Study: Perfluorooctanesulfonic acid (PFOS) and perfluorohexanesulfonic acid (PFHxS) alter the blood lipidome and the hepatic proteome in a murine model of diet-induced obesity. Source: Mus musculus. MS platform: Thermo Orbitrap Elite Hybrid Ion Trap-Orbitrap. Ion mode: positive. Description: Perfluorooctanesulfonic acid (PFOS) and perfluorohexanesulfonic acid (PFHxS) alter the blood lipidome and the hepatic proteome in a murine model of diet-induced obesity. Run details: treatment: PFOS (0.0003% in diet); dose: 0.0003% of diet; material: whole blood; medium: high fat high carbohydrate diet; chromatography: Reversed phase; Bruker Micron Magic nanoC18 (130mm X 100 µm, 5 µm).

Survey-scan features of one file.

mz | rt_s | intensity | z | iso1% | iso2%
619.097 | 2639 | 2.0e3 | - | - | -
580.537 | 2639 | 2.0e3 | - | - | -
1173.254 | 2639 | 1.8e3 | - | - | -
429.739 | 2639 | 1.8e3 | - | - | -
934.221 | 2639 | 1.7e3 | - | - | -
403.391 | 2639 | 1.7e3 | - | - | -
429.670 | 2639 | 1.6e3 | - | - | -
841.172 | 2639 | 1.6e3 | - | - | -
1298.360 | 2643 | 2.1e3 | - | - | -
627.533 | 2643 | 1.7e3 | - | - | -
355.530 | 2648 | 2.1e3 | - | - | -
429.619 | 2648 | 2.1e3 | - | - | -
420.031 | 2648 | 1.5e3 | - | - | -
859.163 | 2652 | 2.3e3 | - | - | -
354.793 | 2655 | 1.9e3 | - | - | -
673.554 | 2661 | 3.1e3 | - | - | -
778.029 | 2661 | 2.5e3 | - | - | -
355.485 | 2661 | 2.2e3 | - | - | -
355.459 | 2661 | 2.2e3 | - | - | -
354.694 | 2661 | 2.0e3 | - | - | -
355.563 | 2661 | 1.9e3 | - | - | -
354.650 | 2661 | 1.8e3 | - | - | -
355.377 | 2661 | 1.6e3 | - | - | -
356.335 | 2661 | 1.5e3 | - | - | -
360.062 | 2665 | 6.9e3 | - | - | -
389.112 | 2665 | 6.3e3 | - | - | -
649.122 | 2665 | 5.1e3 | 1 | 43 | -
611.166 | 2665 | 5.0e3 | - | - | -
414.057 | 2665 | 4.3e3 | - | - | -
1097.257 | 2665 | 4.2e3 | - | - | -
801.160 | 2665 | 3.5e3 | - | - | -
435.086 | 2665 | 3.3e3 | - | - | -
363.250 | 2665 | 3.2e3 | - | - | -
355.430 | 2665 | 3.0e3 | - | - | -
354.674 | 2665 | 3.0e3 | - | - | -
354.740 | 2665 | 3.0e3 | - | - | -
354.543 | 2665 | 2.9e3 | - | - | -
354.778 | 2665 | 2.9e3 | - | - | -
355.420 | 2665 | 2.9e3 | - | - | -
394.404 | 2665 | 2.8e3 | - | - | -
355.500 | 2665 | 2.8e3 | - | - | -
355.604 | 2665 | 2.7e3 | - | - | -
354.643 | 2665 | 2.6e3 | - | - | -
355.494 | 2665 | 2.5e3 | - | - | -
683.006 | 2665 | 2.5e3 | - | - | -
355.466 | 2665 | 2.5e3 | - | - | -
354.762 | 2665 | 2.4e3 | - | - | -
399.039 | 2665 | 2.3e3 | - | - | -
430.375 | 2665 | 2.3e3 | - | - | -
613.164 | 2665 | 2.3e3 | - | - | -
354.702 | 2665 | 2.2e3 | - | - | -
354.621 | 2665 | 2.2e3 | - | - | -
354.633 | 2665 | 2.2e3 | - | - | -
450.114 | 2665 | 2.2e3 | - | - | -
419.038 | 2665 | 2.2e3 | - | - | -
404.979 | 2665 | 2.1e3 | - | - | -
355.403 | 2665 | 2.0e3 | - | - | -
355.362 | 2665 | 2.0e3 | - | - | -
354.660 | 2665 | 1.9e3 | - | - | -
931.492 | 2665 | 1.9e3 | - | - | -
355.596 | 2670 | 3.0e3 | - | - | -
355.322 | 2670 | 2.7e3 | - | - | -
355.536 | 2670 | 2.3e3 | - | - | -
354.602 | 2670 | 2.1e3 | - | - | -
354.677 | 2670 | 2.1e3 | - | - | -
355.454 | 2670 | 1.9e3 | - | - | -
354.689 | 2673 | 3.2e3 | - | - | -
354.734 | 2673 | 2.5e3 | - | - | -
355.438 | 2673 | 2.2e3 | - | - | -
429.424 | 2673 | 1.4e3 | - | - | -
354.192 | 2676 | 7.0e3 | - | - | -
930.490 | 2676 | 2.7e3 | - | - | -
355.478 | 2676 | 2.7e3 | - | - | -
355.553 | 2676 | 2.7e3 | - | - | -
355.445 | 2676 | 2.2e3 | - | - | -
355.530 | 2676 | 2.0e3 | - | - | -
355.470 | 2676 | 1.6e3 | - | - | -
355.423 | 2676 | 1.3e3 | - | - | -
551.520 | 2685 | 4.4e3 | - | - | -
567.551 | 2685 | 4.0e3 | - | - | -
397.383 | 2698 | 2.3e3 | - | - | -
693.115 | 2702 | 2.7e3 | - | - | -
565.052 | 2702 | 2.5e3 | - | - | -
507.380 | 2702 | 2.4e3 | - | - | -
933.201 | 2702 | 2.1e3 | - | - | -
413.378 | 2702 | 2.0e3 | - | - | -
429.372 | 2706 | 6.5e3 | - | - | -
384.334 | 2706 | 5.2e3 | - | - | -
520.507 | 2706 | 4.4e3 | - | - | -
453.357 | 2706 | 3.9e3 | - | - | -
607.619 | 2706 | 2.9e3 | - | - | -
834.599 | 2706 | 2.8e3 | - | - | -
387.311 | 2706 | 2.5e3 | - | - | -
470.332 | 2706 | 2.4e3 | - | - | -
803.158 | 2706 | 2.3e3 | - | - | -
651.645 | 2706 | 2.2e3 | - | - | -
732.552 | 2706 | 2.0e3 | - | - | -
395.368 | 2706 | 1.9e3 | - | - | -
537.165 | 2706 | 1.8e3 | - | - | -
523.471 | 2710 | 4.4e3 | 1 | 47 | -
